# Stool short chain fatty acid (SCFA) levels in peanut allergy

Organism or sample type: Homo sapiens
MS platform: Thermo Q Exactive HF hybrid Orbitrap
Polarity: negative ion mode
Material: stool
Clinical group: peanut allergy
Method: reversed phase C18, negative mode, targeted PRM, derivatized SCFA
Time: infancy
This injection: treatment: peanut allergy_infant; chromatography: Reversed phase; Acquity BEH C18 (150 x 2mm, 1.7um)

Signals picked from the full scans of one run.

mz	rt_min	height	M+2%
200.1287	7.60	6.3e3	-
182.8993	7.62	1.2e4	-
171.8313	7.62	7.7e3	-
180.9290	7.62	7.6e3	-
169.0498	7.62	7.1e3	-
187.0605	7.63	5.4e3	-
266.0784	7.64	7.0e3	-
419.0962	7.64	2.0e4	-
174.9146	7.64	1.4e4	-
240.0447	7.64	1.4e4	-
201.0763	7.64	6.2e3	-
273.9234	7.65	6.0e3	-
293.8850	7.66	1.5e4	-
255.0332	7.66	5.9e3	-
387.8759	7.66	5.9e3	-
174.9976	7.67	1.3e4	-
235.9920	7.67	8.8e3	-
349.1156	7.68	8.2e3	-
364.8780	7.68	7.5e3	-
190.9467	7.68	6.7e3	-
409.9852	7.68	1.0e4	-
235.8614	7.68	9.6e3	-
174.9140	7.69	1.4e4	-
349.0712	7.69	6.5e3	-
232.7637	7.69	6.2e3	-
411.9829	7.69	6.1e3	-
308.0526	7.69	2.1e4	-
376.0901	7.69	1.6e4	-
305.1256	7.69	1.2e4	-
381.0820	7.69	1.2e4	-
433.8370	7.70	5.5e3	-
289.0931	7.70	1.1e4	-
171.8309	7.70	6.2e3	-
242.8746	7.71	6.3e3	-
259.0137	7.71	5.8e3	-
212.0196	7.71	5.5e3	-
184.8890	7.72	6.1e3	-
205.0114	7.73	5.9e3	-
343.8938	7.73	5.7e3	-
174.9962	7.73	1.4e4	-
181.0156	7.73	8.7e3	-
213.1128	7.73	8.3e3	-
188.8870	7.73	5.6e3	-
262.9118	7.73	2.5e4	-
180.9291	7.73	8.0e3	-
197.0813	7.73	5.7e3	-
182.9879	7.74	1.5e4	-
171.8309	7.74	8.5e3	-
189.1126	7.74	6.6e3	-
171.0192	7.74	5.6e3	-
171.1019	7.74	1.4e4	-
321.9427	7.74	6.3e3	-
398.8869	7.74	5.5e3	-
311.1502	7.75	9.2e3	-
189.9205	7.75	6.6e3	-
223.0281	7.75	5.9e3	-
222.0517	7.75	5.7e3	-
191.1072	7.75	5.5e3	-
329.0741	7.76	1.2e4	-
322.8869	7.76	1.1e4	-
362.9691	7.76	7.7e3	-
302.0550	7.76	7.1e3	-
157.0861	7.76	5.7e3	-
297.0803	7.76	1.6e4	-
287.0446	7.76	1.2e4	-
241.0387	7.76	9.0e3	-
242.8749	7.76	8.3e3	-
364.9667	7.76	7.4e3	-
334.0660	7.76	6.9e3	-
228.9939	7.77	1.2e4	-
283.0686	7.77	9.2e3	-
430.9286	7.77	6.1e3	-
376.1629	7.77	1.2e4	-
165.8935	7.77	8.2e3	-
411.8550	7.77	6.0e3	-
263.8895	7.77	5.8e3	-
190.0139	7.78	1.1e4	-
384.8848	7.78	7.5e3	-
171.8312	7.78	7.0e3	-
468.8971	7.78	5.5e3	-
174.9140	7.79	1.5e4	-
235.8612	7.79	9.5e3	-
365.8894	7.79	5.6e3	-
193.0501	7.80	8.4e3	-
459.1387	7.80	8.3e3	-
219.9497	7.80	6.3e3	-
363.8697	7.81	7.8e3	-
179.0342	7.81	9.0e3	-
364.1419	7.81	7.4e3	-
463.8963	7.82	6.1e3	-
192.0660	7.82	5.6e3	-
388.1518	7.82	1.7e4	-
416.1831	7.82	9.5e3	-
185.9682	7.83	7.5e3	-
171.8311	7.83	5.8e3	-
174.9974	7.83	1.3e4	-
295.8819	7.83	5.8e3	-
257.1395	7.84	1.1e4	-
321.9039	7.84	9.9e3	-
230.7661	7.84	6.7e3	-
342.1464	7.84	5.5e3	-
284.0712	7.84	1.9e4	-
261.8510	7.84	1.5e4	-
267.8870	7.84	6.5e3	-
222.9108	7.84	6.5e3	-
242.8747	7.84	5.9e3	-
193.9262	7.85	6.1e3	-
271.1190	7.85	6.0e3	-
204.9562	7.85	5.9e3	-
329.1066	7.86	1.7e4	-
320.0865	7.86	1.1e4	-
426.1536	7.86	8.2e3	-
350.9877	7.86	6.6e3	-
315.0951	7.87	1.6e4	-
283.9134	7.87	1.3e4	-
348.9898	7.87	1.2e4	-
181.9312	7.87	5.4e3	-
174.8865	7.87	2.2e4	-
163.8966	7.88	2.2e4	-
235.9904	7.88	9.4e3	-
307.8561	7.88	6.0e3	-
241.1081	7.88	6.0e3	-
273.1346	7.88	5.7e3	-
315.8640	7.89	5.7e3	-
308.1446	7.90	2.3e4	-
341.1429	7.90	2.2e4	-
343.0899	7.90	8.9e3	-
180.9293	7.90	7.9e3	-
374.2034	7.90	6.6e3	-
193.9317	7.90	5.4e3	-
296.1081	7.90	1.2e4	-
339.1272	7.90	8.5e3	-
389.8918	7.90	5.9e3	-
223.0949	7.91	2.1e4	-
250.1025	7.91	1.8e4	-
336.0589	7.91	6.0e3	-
182.8960	7.91	6.2e3	-
387.8760	7.91	5.8e3	-
156.9149	7.91	5.7e3	-
305.1257	7.92	2.5e4	-
341.1066	7.92	8.1e3	-
377.8672	7.92	6.8e3	-
344.1256	7.92	5.8e3	-
291.0829	7.92	7.5e3	-
345.1550	7.92	5.9e3	-
283.0604	7.93	7.9e3	-
174.9143	7.93	1.4e4	-
202.1161	7.93	1.4e4	-
369.8611	7.93	6.8e3	-
242.8750	7.93	6.1e3	-
293.0894	7.94	3.1e4	-
428.1036	7.94	2.1e4	-
310.0795	7.94	1.4e4	-
491.0996	7.94	1.2e4	-
156.0657	7.94	5.5e3	-
318.8751	7.95	7.6e3	-
382.1451	7.95	1.3e4	-
336.1396	7.95	8.6e3	-
321.0664	7.96	8.8e3	-
184.0244	7.96	7.0e3	-
390.9017	7.96	6.1e3	-
173.9956	7.96	2.2e4	-
223.0914	7.96	1.3e4	-
337.1520	7.96	6.0e3	-
368.0738	7.97	1.2e4	-
393.1722	7.97	8.2e3	-
206.0066	7.97	8.2e3	-
175.9926	7.97	7.4e3	-
266.1148	7.97	3.1e4	-
322.0682	7.97	1.9e4	-
174.9142	7.97	1.4e4	-
235.8616	7.97	9.6e3	-
325.1659	7.97	7.9e3	-
261.8924	7.97	7.5e3	-
242.0337	7.97	7.4e3	-
379.1935	7.98	7.9e3	-
316.1978	7.98	3.1e4	-
168.9194	7.98	5.5e3	-
298.1297	7.99	9.4e3	-
212.0197	7.99	5.8e3	-
352.1747	7.99	5.4e3	-
239.1287	7.99	5.9e3	-
398.8868	8.00	6.3e3	-
171.8312	8.00	7.0e3	-
413.2008	8.00	6.8e3	-
299.0959	8.01	1.5e4	-
185.0812	8.01	1.4e4	-
436.8773	8.01	1.4e4	-
299.1493	8.01	8.6e3	-
248.8870	8.01	6.7e3	-
193.9261	8.01	5.7e3	-
277.8768	8.02	1.2e4	-
160.9346	8.02	8.5e3	-
248.0677	8.02	6.5e3	-
231.0872	8.03	6.2e3	-
254.9057	8.03	7.4e3	-
176.8834	8.03	7.1e3	-
242.8745	8.03	6.9e3	-
246.8864	8.04	1.9e4	-
307.1413	8.04	1.4e4	-
379.1564	8.04	7.6e3	-
245.1393	8.04	7.4e3	-
385.9392	8.04	5.8e3	-
229.1319	8.04	2.9e4	-
363.0949	8.04	2.0e4	-
159.1018	8.04	1.4e4	-
358.8612	8.04	8.2e3	-
346.1046	8.05	1.7e4	-
174.9964	8.05	1.5e4	-
336.0758	8.05	2.5e4	-
368.0865	8.05	1.4e4	-
335.0938	8.05	1.0e4	-
160.9145	8.05	1.0e4	-
201.9056	8.06	1.7e4	-
296.8903	8.06	1.3e4	-
362.9412	8.06	2.1e4	-
368.1655	8.06	1.8e4	-
394.8913	8.07	1.8e4	-
427.8584	8.07	1.7e4	-
152.0455	8.08	2.0e4	-
361.0823	8.08	3.1e4	-
326.1877	8.08	2.9e4	-
289.0999	8.08	2.8e4	-
333.0348	8.08	2.8e4	-
301.1233	8.08	2.8e4	-
182.1007	8.08	2.6e4	-
436.0218	8.08	1.8e4	-
325.0323	8.08	1.7e4	-
357.1859	8.08	1.7e4	-
225.5719	8.09	3.0e4	-
395.0201	8.09	2.9e4	-
263.0052	8.09	2.4e4	-
351.9692	8.09	2.2e4	-
401.0275	8.09	2.1e4	-
298.9434	8.09	1.6e4	-
342.9475	8.09	1.6e4	-
341.1546	8.10	2.1e4	-
396.8914	8.10	2.0e4	-
174.9142	8.10	1.8e4	-
484.1801	8.11	2.9e4	-
272.8990	8.11	1.4e4	-
343.1223	8.11	2.8e4	-
268.0938	8.11	2.1e4	-
327.0012	8.11	1.9e4	-
302.8992	8.11	2.4e4	-
296.8903	8.11	1.9e4	-
352.8537	8.12	2.6e4	-
341.1429	8.12	1.7e4	-
436.8773	8.12	1.6e4	-
152.9245	8.12	1.4e4	-
280.0939	8.13	2.3e4	-
336.0815	8.13	1.7e4	-
293.8848	8.13	1.4e4	-
168.0294	8.13	1.1e4	-
183.0268	8.13	9.5e3	-
188.9325	8.13	8.4e3	-
288.9365	8.13	1.8e4	-
159.1017	8.13	1.7e4	-
211.0972	8.13	1.4e4	-
250.8874	8.13	1.4e4	-
220.9128	8.13	1.3e4	-
222.9157	8.13	1.2e4	-
196.9432	8.13	1.1e4	-
318.8749	8.13	9.7e3	-
320.9037	8.13	9.3e3	-
187.9411	8.13	7.9e3	-
371.1535	8.13	6.9e3	-
361.8724	8.14	2.5e4	-
207.8364	8.14	2.4e4	-
163.8965	8.14	2.0e4	-
357.0514	8.14	1.5e4	-
265.8898	8.14	1.3e4	-
283.9134	8.14	1.2e4	-
224.9212	8.14	1.1e4	-
196.9464	8.14	1.9e4	-
176.8165	8.14	1.6e4	-
181.9464	8.14	1.5e4	-
370.8866	8.14	1.1e4	-
358.1415	8.14	9.9e3	-
420.8415	8.14	9.7e3	-
151.0390	8.14	9.0e3	-
190.8878	8.14	8.4e3	-
185.9154	8.14	8.2e3	-
205.8392	8.15	2.3e4	-
216.9367	8.15	1.8e4	-
172.0971	8.15	8.5e3	-
321.9040	8.15	8.2e3	-
167.8359	8.15	7.3e3	-
230.8996	8.15	1.2e4	-
292.1282	8.15	7.6e3	-
368.1657	8.15	7.3e3	-
345.8644	8.15	7.2e3	-
180.9228	8.15	6.9e3	-
341.1792	8.15	6.8e3	-
240.9107	8.15	6.5e3	-
261.8510	8.15	1.6e4	-
241.8824	8.15	1.1e4	-
279.9548	8.15	8.4e3	-
350.9513	8.15	8.2e3	-
411.8941	8.15	6.0e3	-
165.0184	8.16	1.6e4	-
442.8943	8.16	1.4e4	-
229.8736	8.16	1.2e4	-
230.7661	8.16	1.2e4	-
235.9903	8.16	9.4e3	-
402.8989	8.16	6.3e3	-
292.0343	8.16	2.7e4	-
342.9476	8.16	1.0e4	-
399.9201	8.16	6.4e3	-
355.1587	8.17	3.2e4	-
266.9239	8.17	2.6e4	-
162.8925	8.17	9.8e3	-
221.9030	8.17	9.4e3	-
218.9701	8.17	8.9e3	-
200.9858	8.17	6.7e3	-
252.9034	8.18	3.0e4	-
265.1089	8.18	2.0e4	-
174.9140	8.18	1.9e4	-
330.8993	8.18	1.4e4	-
154.9952	8.18	1.1e4	-
427.9885	8.19	1.8e4	-
322.0480	8.19	1.6e4	-
301.1233	8.19	2.7e4	-
326.9037	8.19	2.3e4	-
178.8147	8.19	2.2e4	-
313.1234	8.19	2.1e4	-
225.5721	8.19	1.8e4	-
400.0142	8.19	1.5e4	-
170.9846	8.19	1.5e4	-
327.9213	8.20	2.6e4	-
436.0220	8.20	2.1e4	-
311.9346	8.20	2.0e4	-
357.1862	8.20	1.8e4	-
366.0353	8.20	1.7e4	-
182.1007	8.20	3.1e4	-
289.1000	8.20	3.0e4	-
401.9256	8.20	2.6e4	-
318.9999	8.20	2.0e4	-
317.9513	8.20	1.9e4	-
263.0049	8.20	1.9e4	-
176.9513	8.20	1.7e4	-
260.0776	8.21	3.2e4	-
264.9345	8.21	3.1e4	-
317.0036	8.21	3.0e4	-
368.0346	8.21	2.1e4	-
401.0273	8.21	1.8e4	-
182.9767	8.21	1.7e4	-
343.9062	8.21	1.7e4	-
339.0876	8.21	2.8e4	-
307.0315	8.21	2.5e4	-
263.1568	8.21	2.1e4	-
452.2179	8.21	1.4e4	-
395.0201	8.22	2.5e4	-
341.1548	8.22	2.4e4	-
361.9981	8.22	2.1e4	-
188.9069	8.22	1.9e4	-
334.0251	8.22	1.6e4	-
174.9963	8.22	1.5e4	-
224.2130	8.22	3.2e4	-
307.1413	8.22	3.0e4	-
172.9363	8.22	2.0e4	-
333.0348	8.23	2.5e4	-
403.1010	8.23	2.0e4	-
332.9221	8.23	1.9e4	-
200.9327	8.23	1.8e4	-
180.8990	8.23	1.8e4	-
324.9987	8.23	1.7e4	-
368.8898	8.23	3.2e4	-
320.0652	8.23	2.1e4	-
305.0336	8.23	1.5e4	-
321.9848	8.23	1.4e4	-
250.9646	8.24	1.4e4	-
155.8732	8.24	1.3e4	-
310.1602	8.24	2.8e4	-
324.0137	8.24	1.5e4	-
343.8672	8.24	1.4e4	-
181.9370	8.24	8.5e3	-
461.1622	8.25	3.1e4	-
367.0109	8.25	2.8e4	-
394.8916	8.25	1.0e4	-
187.9338	8.25	9.9e3	-
218.9820	8.25	1.6e4	-
250.1448	8.25	1.3e4	-
154.8976	8.26	1.5e4	-
243.1237	8.26	1.1e4	-
199.9391	8.26	9.9e3	-
181.0157	8.26	8.9e3	-
240.9107	8.26	7.7e3	-
222.0310	8.26	2.5e4	-
361.8725	8.26	2.1e4	-
375.8781	8.26	1.7e4	-
322.8868	8.26	1.6e4	-
175.9679	8.26	1.0e4	-
159.9810	8.26	9.4e3	-
228.1885	8.26	8.8e3	-
309.8702	8.26	8.6e3	-
274.9604	8.26	7.9e3	-
356.9242	8.26	6.8e3	-
219.9229	8.27	1.3e4	-
376.9040	8.27	1.0e4	-
